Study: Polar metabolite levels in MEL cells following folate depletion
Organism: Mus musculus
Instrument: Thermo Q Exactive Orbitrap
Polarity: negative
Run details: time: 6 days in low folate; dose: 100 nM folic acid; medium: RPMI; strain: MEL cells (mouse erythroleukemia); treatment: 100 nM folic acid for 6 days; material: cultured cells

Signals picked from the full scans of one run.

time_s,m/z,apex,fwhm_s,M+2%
359,137.099,2.8e4,16,-
359,238.010,2.7e4,16,-
359,144.067,2.5e4,7,-
360,130.083,1.6e5,17,-
360,89.022,9.0e4,50,-
360,129.015,8.9e4,22,-
360,139.052,3.5e4,14,-
360,136.992,3.4e4,19,-
362,147.947,4.8e4,12,-
362,164.979,3.0e4,19,-
362,192.999,2.9e4,32,-
362,97.041,2.4e4,13,-
362,193.087,2.2e4,13,-
363,125.900,5.2e4,37,-
363,130.096,3.9e4,22,-
363,140.072,3.0e4,30,-
363,172.143,3.0e4,16,-
363,130.138,2.9e4,10,-
363,99.045,2.7e4,13,-
365,142.015,7.0e4,39,-
365,155.023,5.4e4,78,-
365,250.987,3.0e4,9,-
368,101.025,4.6e5,93,-
368,232.047,1.2e5,49,-
368,232.925,1.2e5,14,-
368,114.936,6.9e4,14,-
368,363.022,4.5e4,51,-
369,267.074,5.9e4,22,-
369,132.868,3.5e4,10,-
369,199.062,3.4e4,16,-
369,89.002,3.2e4,40,-
369,173.082,2.9e4,17,-
372,200.021,4.6e5,61,-
372,199.013,2.5e5,79,-
372,172.026,1.8e5,78,-
372,272.944,6.4e4,51,-
373,152.981,1.4e5,42,-
373,400.035,8.9e4,19,-
373,89.028,8.1e4,7,-
373,128.972,5.1e4,33,-
373,234.984,3.6e4,22,-
373,144.067,3.3e4,10,-
373,85.028,2.7e4,10,-
373,190.933,2.5e4,14,-
375,217.017,2.3e5,39,-
375,274.981,1.5e5,10,-
375,288.054,1.4e5,33,-
375,109.041,1.4e5,10,-
375,133.015,9.2e4,49,-
375,389.018,9.1e4,20,-
375,159.030,6.6e4,35,-
375,225.065,6.6e4,14,-
375,235.028,6.1e4,20,-
375,272.966,5.1e4,17,-
375,233.047,4.7e4,29,-
375,189.041,4.5e4,67,-
375,89.002,3.8e4,26,-
375,157.051,3.5e4,30,-
376,392.049,1.8e5,29,-
376,256.992,1.6e5,29,-
376,73.030,1.3e5,40,-
376,216.015,1.3e5,38,-
376,228.010,8.2e4,43,-
376,152.036,8.1e4,52,-
376,242.221,5.7e4,12,-
376,142.996,5.1e4,9,-
376,238.981,4.2e4,19,-
376,176.029,3.9e4,32,-
376,137.967,3.2e4,19,-
378,100.004,4.9e5,78,-
378,390.050,3.2e5,29,-
378,118.015,2.0e5,33,-
378,191.011,1.3e5,14,-
378,377.055,9.9e4,20,-
378,487.022,7.6e4,25,-
378,270.947,7.5e4,27,-
378,306.052,7.1e4,26,-
378,128.981,5.8e4,29,-
378,125.900,5.8e4,39,-
378,270.987,5.5e4,10,-
378,287.058,4.1e4,16,-
378,91.745,3.3e4,56,-
379,409.044,4.4e5,25,-
379,131.024,2.6e5,40,-
379,190.008,1.2e5,29,-
379,408.048,1.1e5,19,-
379,151.002,1.1e5,27,-
379,166.997,1.0e5,22,-
379,372.027,7.8e4,26,-
379,469.011,7.0e4,30,-
379,144.007,7.0e4,23,-
379,363.039,6.9e4,22,-
379,418.045,6.2e4,19,-
379,367.042,5.9e4,30,-
379,386.036,5.8e4,32,-
379,275.059,5.0e4,16,-
379,280.068,5.0e4,35,-
379,385.004,4.3e4,32,-
379,170.083,3.8e4,12,-
379,89.047,3.5e4,62,-
379,136.986,3.3e4,14,-
380,214.120,3.2e5,20,-
380,382.064,2.1e5,32,-
380,250.057,1.6e5,27,-
380,116.983,1.3e5,22,-
380,379.017,1.1e5,19,-
380,149.034,9.7e4,22,-
380,124.988,8.4e4,22,-
380,130.999,7.7e4,27,-
380,251.018,7.1e4,26,-
380,212.990,7.0e4,19,-
380,112.004,6.9e4,38,-
380,384.098,6.2e4,25,-
380,129.059,6.2e4,36,-
380,210.034,5.9e4,29,-
380,275.041,5.6e4,33,-
380,113.996,5.0e4,33,-
380,481.066,4.5e4,12,-
380,396.350,4.4e4,42,-
380,154.051,3.6e4,12,-
380,86.025,3.6e4,50,-
380,129.010,3.2e4,12,-
382,135.971,4.8e5,33,-
382,181.012,1.5e5,42,-
382,263.041,1.3e5,33,-
382,308.987,1.3e5,23,-
382,281.052,9.3e4,25,-
382,156.054,8.3e4,23,-
382,389.054,8.1e4,26,-
382,399.042,7.2e4,22,-
382,353.037,6.0e4,33,-
382,374.055,5.7e4,20,-
382,293.035,5.4e4,80,-
382,485.205,4.6e4,51,-
382,340.205,4.1e4,14,-
382,123.007,2.9e4,16,-
383,163.025,4.9e5,52,-
383,90.028,4.4e5,64,-
383,392.037,4.2e5,23,-
383,321.047,3.5e5,26,-
383,369.009,3.0e5,26,-
383,373.023,2.8e5,27,-
383,88.988,1.8e5,30,-
383,387.019,1.7e5,27,-
383,218.031,1.4e5,33,-
383,281.016,1.4e5,22,-
383,213.002,1.4e5,103,-
383,290.946,1.4e5,33,-
383,127.999,1.2e5,33,-
383,116.036,1.1e5,155,-
383,517.212,9.4e4,29,-
383,300.018,8.9e4,32,-
383,385.026,8.8e4,27,-
383,313.005,8.4e4,42,-
383,381.080,8.2e4,23,-
383,287.007,7.7e4,32,-
383,457.176,7.2e4,29,-
383,228.206,4.7e4,26,-
383,187.049,4.5e4,7,-
383,194.979,4.4e4,26,-
383,216.020,4.4e4,40,-
383,171.031,4.4e4,56,-
383,137.004,4.1e4,62,-
383,168.955,3.4e4,27,-
385,115.004,3.1e5,38,-
385,366.041,2.6e5,25,-
385,226.013,2.0e5,52,-
385,355.053,1.8e5,35,-
385,204.086,1.8e5,17,-
385,217.036,1.4e5,46,-
385,146.018,1.1e5,39,-
385,150.040,9.8e4,23,-
385,89.027,9.0e4,9,-
385,153.055,8.1e4,19,-
385,367.016,7.8e4,32,-
385,212.018,7.2e4,19,-
385,402.062,7.2e4,32,-
385,211.023,7.0e4,40,-
385,429.153,6.7e4,36,-
385,349.060,6.1e4,10,-
385,565.009,5.6e4,16,-
385,261.043,4.8e4,9,-
385,125.036,4.8e4,25,-
385,489.181,4.4e4,26,-
385,84.017,4.1e4,25,-
386,127.004,1.6e5,26,-
386,129.015,1.2e5,35,-
386,156.031,1.1e5,85,-
386,503.197,8.8e4,29,-
386,162.041,8.8e4,25,-
386,114.936,8.6e4,20,-
386,129.039,8.0e4,10,-
386,251.042,8.0e4,25,-
386,325.042,5.2e4,32,-
386,156.067,5.1e4,38,-
386,221.013,4.7e4,25,-
386,340.072,4.3e4,14,-
386,185.082,4.2e4,32,-
386,308.956,3.6e4,14,-
386,127.052,2.9e4,12,-
